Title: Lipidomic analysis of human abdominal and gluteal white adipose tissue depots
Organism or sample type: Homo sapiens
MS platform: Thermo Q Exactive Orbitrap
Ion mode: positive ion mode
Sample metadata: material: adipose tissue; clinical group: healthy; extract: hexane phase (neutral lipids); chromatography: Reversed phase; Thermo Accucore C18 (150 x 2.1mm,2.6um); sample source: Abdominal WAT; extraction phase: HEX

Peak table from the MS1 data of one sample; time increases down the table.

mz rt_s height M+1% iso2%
423.199 1114 3.1e5 - -
792.610 1117 1.4e6 - -
844.847 1117 1.4e6 - -
520.445 1117 1.1e6 - -
304.300 1117 1.1e6 - -
827.710 1117 9.0e5 59 -
844.607 1117 6.5e5 - -
846.830 1117 6.3e5 - -
849.757 1117 4.8e5 - -
263.237 1117 4.0e5 - -
587.553 1120 1.5e6 36 -
599.503 1120 1.1e6 - -
551.504 1120 8.4e5 - -
604.581 1120 7.5e5 - -
860.733 1120 6.1e5 - -
418.244 1122 1.3e6 29 -
914.780 1122 1.3e6 66 -
844.631 1125 1.3e6 - -
879.744 1125 1.1e6 81 53
886.748 1125 9.9e5 - -
917.801 1125 6.7e5 - -
684.206 1125 3.0e5 - -
896.652 1127 1.5e6 - -
926.812 1127 1.2e6 - -
900.714 1127 1.1e6 - -
394.353 1127 4.6e5 - -
327.382 1127 3.8e5 - -
311.222 1127 2.5e5 - -
951.739 1130 8.5e5 55 -
947.846 1130 6.6e5 - -
934.675 1130 5.5e5 - -
447.279 1130 3.6e5 - -
654.334 1130 3.5e5 - -
618.349 1130 3.5e5 - -
597.442 1130 3.2e5 - -
614.486 1130 2.8e5 - -
291.253 1130 2.6e5 - -
273.167 1130 2.4e5 - -
802.765 1133 8.1e5 - -
597.487 1133 5.0e5 - -
489.399 1133 2.7e5 - -
380.337 1133 2.6e5 - -
314.269 1133 2.3e5 - -
853.732 1135 1.3e6 - -
891.786 1135 8.5e5 - -
452.322 1135 7.9e5 - -
960.685 1135 4.8e5 71 -
481.425 1135 4.8e5 - -
628.551 1135 4.5e5 - -
942.809 1135 4.4e5 - -
933.672 1138 4.9e5 - -
724.686 1138 3.4e5 - -
728.516 1138 3.2e5 - -
403.233 1138 2.6e5 - -
565.568 1138 2.4e5 - -
776.752 1140 6.8e5 - -
535.473 1140 6.3e5 - -
1011.681 1140 4.1e5 - -
563.504 1140 3.1e5 - -
293.211 1140 1.9e5 - -
801.641 1143 1.2e6 41 -
507.442 1143 4.1e5 - -
474.307 1143 4.0e5 - -
540.447 1143 2.6e5 - -
304.155 1143 2.0e5 - -
267.172 1143 1.2e5 - -
896.697 1146 9.5e5 - -
946.840 1146 9.1e5 - -
905.695 1146 7.3e5 76 -
327.008 1146 5.0e5 - -
884.860 1146 4.3e5 - -
369.126 1146 4.0e5 - -
517.430 1146 3.5e5 - -
357.147 1146 3.0e5 - -
876.756 1146 2.6e5 - -
533.457 1146 1.8e5 - -
509.457 1148 9.4e5 38 -
931.702 1148 5.5e5 - -
430.914 1148 4.9e5 - -
413.267 1148 3.7e5 - -
778.768 1151 9.6e5 - -
775.625 1151 6.8e5 - -
940.799 1151 4.9e5 - -
537.488 1151 3.8e5 - -
561.488 1151 3.4e5 - -
279.232 1153 4.0e5 - -
509.388 1153 3.6e5 - -
419.316 1153 3.4e5 - -
995.727 1156 5.5e5 - -
395.364 1159 1.2e6 25 -
902.813 1159 7.7e5 - -
305.303 1159 3.6e5 - -
803.709 1164 1.0e6 - -
452.395 1164 2.9e5 - -
805.716 1167 6.8e5 - -
842.668 1185 1.1e6 - -
551.505 1187 1.3e6 - -
857.752 1187 1.2e6 - -
871.940 1187 9.5e5 - -
313.274 1190 4.6e5 - -
596.439 1193 6.8e5 - -
898.668 1198 9.9e5 - -
663.454 1198 9.0e5 - -
312.363 1198 6.8e5 - -
291.253 1198 3.6e5 - -
835.693 1201 1.1e6 - -
916.794 1201 8.4e5 - -
835.824 1201 7.9e5 - -
892.793 1201 6.8e5 - -
272.259 1201 6.2e5 - -
508.386 1201 6.1e5 - -
552.412 1201 5.6e5 - -
589.521 1201 5.2e5 - -
446.276 1203 1.4e6 - -
561.489 1203 1.3e6 38 -
920.710 1203 7.9e5 - -
918.809 1203 5.5e5 - -
974.820 1203 5.0e5 94 -
279.160 1203 4.2e5 - -
383.205 1203 2.6e5 - -
778.731 1206 1.3e6 67 -
901.725 1206 1.1e6 65 -
752.716 1206 1.1e6 66 -
804.743 1206 1.0e6 - -
482.406 1206 6.9e5 - -
544.459 1206 4.0e5 - -
509.457 1208 1.5e6 - -
535.473 1208 1.5e6 36 -
732.602 1208 9.0e5 - -
861.663 1208 7.4e5 - -
942.813 1208 6.5e5 - -
971.741 1208 5.9e5 - -
793.709 1208 4.7e5 - -
371.316 1208 3.7e5 - -
259.154 1208 3.1e5 - -
408.369 1208 3.0e5 - -
269.212 1208 2.8e5 - -
829.667 1211 1.5e6 55 -
452.323 1211 6.7e5 - -
526.433 1211 4.9e5 - -
447.279 1211 4.0e5 - -
311.222 1211 2.7e5 - -
997.742 1214 1.1e6 - -
881.779 1214 1.0e6 - -
917.758 1214 7.3e5 - -
517.430 1214 3.4e5 - -
537.489 1216 1.5e6 40 -
906.794 1216 9.9e5 - -
378.249 1216 6.2e5 - -
438.380 1216 6.0e5 - -
972.730 1216 4.9e5 - -
327.008 1216 3.8e5 - -
295.227 1216 3.7e5 - -
368.426 1216 3.5e5 - -
267.196 1216 3.0e5 - -
332.331 1216 3.0e5 - -
854.765 1219 1.4e6 59 -
830.760 1219 8.2e5 - -
828.713 1221 7.8e5 - -
870.705 1227 1.1e6 - -
940.826 1227 9.2e5 - -
874.622 1242 1.5e6 - -
873.953 1242 1.3e6 - -
830.760 1242 1.0e6 - -
805.727 1245 1.1e6 - -
843.687 1245 9.7e5 - -
848.639 1250 1.3e6 - -
939.819 1250 1.3e6 - -
921.724 1256 8.5e5 76 -
263.237 1256 5.6e5 - -
464.359 1256 4.2e5 - -
547.473 1258 3.6e5 - -
817.669 1261 1.0e6 - -
378.249 1261 5.6e5 - -
618.349 1261 3.2e5 - -
418.244 1263 1.2e6 - -
864.880 1263 1.1e6 - -
919.772 1263 1.0e6 87 -
392.288 1263 7.8e5 - -
482.406 1263 6.5e5 - -
927.724 1263 5.7e5 - -
897.720 1263 5.5e5 - -
552.412 1263 4.9e5 - -
947.734 1266 8.3e5 - -
640.464 1266 4.7e5 - -
327.079 1266 3.9e5 - -
535.510 1269 5.4e5 - -
565.518 1269 5.4e5 - -
612.557 1269 4.2e5 - -
371.316 1269 3.7e5 - -
847.759 1271 1.0e6 - -
831.763 1271 7.2e5 - -
961.745 1271 7.0e5 - -
818.761 1271 6.2e5 - -
768.708 1271 5.3e5 - -
361.222 1274 1.5e6 - -
910.819 1274 1.0e6 - -
591.535 1274 9.7e5 - -
957.787 1274 8.9e5 - -
516.427 1274 7.6e5 - -
844.775 1274 6.8e5 - -
663.455 1274 6.6e5 - -
272.259 1274 5.6e5 - -
570.459 1274 4.9e5 - -
424.364 1274 4.7e5 - -
561.525 1274 3.9e5 - -
610.541 1274 3.3e5 - -
488.395 1274 3.2e5 - -
966.848 1277 9.1e5 - -
452.323 1279 8.1e5 - -
508.385 1279 6.0e5 - -
943.842 1282 7.7e5 - -
883.799 1284 1.3e6 - -
339.290 1284 8.7e5 - -
847.760 1292 7.2e5 - -
875.950 1298 1.1e6 - -
601.520 1305 1.6e6 - -
835.764 1308 1.0e6 - -
313.274 1311 6.7e5 - -
851.581 1313 8.8e5 - -
878.719 1316 1.3e6 - -
933.788 1316 8.8e5 - -
949.745 1319 1.0e6 88 -
263.237 1321 2.9e5 - -
825.879 1324 1.2e6 - -
825.670 1324 1.1e6 - -
940.831 1324 8.2e5 77 -
936.837 1324 5.2e5 - -
795.726 1324 5.0e5 - -
1006.880 1324 3.2e5 - -
867.744 1326 1.4e6 49 -
780.744 1326 1.4e6 66 -
959.805 1326 5.5e5 84 -
424.364 1326 3.8e5 - -
911.748 1329 1.5e6 83 -
923.734 1329 8.9e5 - -
898.822 1329 7.6e5 - -
589.520 1329 4.8e5 - -
768.709 1329 4.8e5 - -
617.551 1329 4.6e5 - -
843.779 1329 3.6e5 84 -
297.243 1329 3.4e5 - -
453.326 1329 3.0e5 - -
611.544 1329 2.1e5 - -
920.852 1332 1.5e6 - -
846.755 1332 9.6e5 - -
968.862 1332 8.1e5 68 -
794.724 1332 6.6e5 - -
640.464 1332 4.2e5 - -
452.395 1332 4.1e5 - -
474.307 1332 4.1e5 - -
512.416 1332 3.5e5 - -
419.248 1332 3.4e5 - -
618.555 1332 3.1e5 - -
284.332 1332 3.1e5 - -
369.125 1332 2.8e5 - -
791.751 1334 1.2e6 54 -
509.494 1334 8.8e5 - -
535.509 1334 8.0e5 48 -
663.454 1334 6.2e5 - -
794.761 1334 5.3e5 - -
925.839 1334 4.5e5 - -
537.489 1334 4.3e5 - -
859.715 1334 3.9e5 - -
327.008 1334 3.6e5 - -
464.359 1334 3.6e5 - -
396.367 1334 3.3e5 - -
293.211 1334 3.0e5 - -
872.807 1337 1.1e6 72 -
563.504 1337 1.0e6 34 -
841.731 1337 9.2e5 74 -
840.755 1337 4.6e5 - -
817.765 1337 4.2e5 - -
589.555 1337 2.7e5 - -
937.742 1340 1.1e6 79 30
821.743 1340 7.5e5 - -
311.222 1340 2.6e5 - -
820.777 1342 1.3e6 52 -
313.144 1342 5.0e5 - -
305.303 1342 2.4e5 - -
355.285 1342 2.2e5 - -
822.792 1345 1.5e6 - -
537.524 1345 1.3e6 45 -
279.159 1345 5.4e5 - -
399.251 1345 3.8e5 - -
680.481 1345 2.5e5 - -
970.881 1347 1.2e6 79 -
371.316 1347 6.3e5 - -
267.196 1347 3.3e5 - -
639.577 1347 2.6e5 - -
684.201 1347 2.6e5 - -
251.047 1350 3.1e5 - -
291.253 1350 2.1e5 - -
327.382 1353 4.1e5 - -
556.442 1358 3.8e5 - -
904.661 1361 1.5e6 112 -
607.561 1361 1.1e6 - -
976.885 1361 1.1e6 59 -
865.769 1361 6.0e5 - -
684.490 1361 4.6e5 - -
822.793 1363 1.5e6 48 -
863.793 1371 9.4e5 - -
601.519 1371 4.3e5 - -
368.425 1371 2.8e5 - -
408.369 1371 2.7e5 - -
970.881 1374 1.5e6 - -
877.983 1374 1.0e6 - -
362.226 1374 4.7e5 - -
600.469 1374 3.0e5 - -
839.749 1376 5.0e5 - -
589.556 1379 7.1e5 46 -
1019.744 1379 5.5e5 - -
796.775 1382 7.5e5 63 -
865.766 1382 4.9e5 - -
1154.015 1382 4.6e5 - -
570.458 1382 4.1e5 - -
640.464 1382 3.8e5 - -
614.484 1382 3.3e5 - -
845.799 1384 1.3e6 40 -
508.385 1384 5.2e5 - -
575.503 1384 4.6e5 - -
869.787 1384 4.0e5 - -
1087.736 1384 2.5e5 - -
849.810 1387 1.3e6 - -
853.916 1387 8.4e5 - -
941.728 1387 4.8e5 - -
890.779 1387 4.0e5 - -
853.696 1390 7.8e5 - -
993.732 1390 6.1e5 72 -
915.716 1390 5.6e5 - -
1008.895 1390 5.6e5 72 -
991.791 1390 4.5e5 - -
871.810 1390 2.0e5 - -
895.773 1392 9.0e5 77 -
942.736 1392 5.0e5 72 -
924.854 1392 4.0e5 - -
813.733 1392 3.9e5 - -
259.133 1392 1.8e5 - -
591.572 1395 1.4e6 36 -
378.249 1395 5.6e5 - -
1153.012 1395 5.6e5 - -
939.775 1395 5.3e5 61 -
1100.977 1395 4.2e5 69 -
900.839 1395 2.9e5 - -
639.576 1395 2.6e5 - -
263.237 1395 1.5e5 - -
971.885 1398 1.2e6 - -
949.821 1398 7.0e5 57 -
549.489 1398 6.7e5 - -
565.521 1398 6.3e5 58 -
887.747 1398 5.9e5 46 -
980.814 1398 5.3e5 - -
1031.823 1398 5.1e5 84 -
610.542 1398 3.8e5 - -
780.781 1398 3.5e5 - -
768.708 1398 3.5e5 - -
910.752 1398 2.5e5 - -
772.542 1398 2.3e5 - -
818.724 1398 2.1e5 - -
1010.912 1400 1.2e6 92 51
892.906 1400 9.4e5 78 -
591.536 1400 9.1e5 54 -
822.792 1400 8.6e5 48 -
593.551 1400 8.2e5 51 -
794.724 1400 6.2e5 - -
619.567 1400 4.7e5 - -
792.709 1400 3.2e5 - -
923.875 1400 2.3e5 - -
563.505 1400 2.0e5 - -
612.183 1400 1.1e5 - -
823.759 1403 1.3e6 - -
965.777 1403 1.3e6 74 -
820.740 1403 9.2e5 69 -
955.747 1403 4.3e5 79 -
1033.763 1403 3.7e5 - -
907.773 1403 3.6e5 - -
1101.751 1403 3.0e5 - -
447.904 1403 2.0e5 - -
395.364 1405 1.1e6 - -
430.914 1405 7.3e5 - -
882.761 1405 5.2e5 - -
294.939 1405 3.5e5 - -
464.359 1405 3.4e5 - -
856.747 1405 3.2e5 - -
420.885 1405 3.2e5 - -
371.163 1405 2.6e5 - -
830.729 1405 2.5e5 - -
728.517 1405 2.4e5 - -
880.754 1405 2.0e5 - -
1037.929 1405 1.7e5 - -
565.556 1408 1.1e6 40 -
846.756 1408 9.1e5 - -
797.743 1408 5.9e5 33 -
659.598 1408 2.8e5 - -
352.898 1408 2.8e5 - -
1141.789 1411 4.7e5 84 -
523.473 1411 3.1e5 - -
888.802 1411 2.3e5 - -
932.740 1413 1.5e6 67 -
793.764 1413 1.3e6 49 -
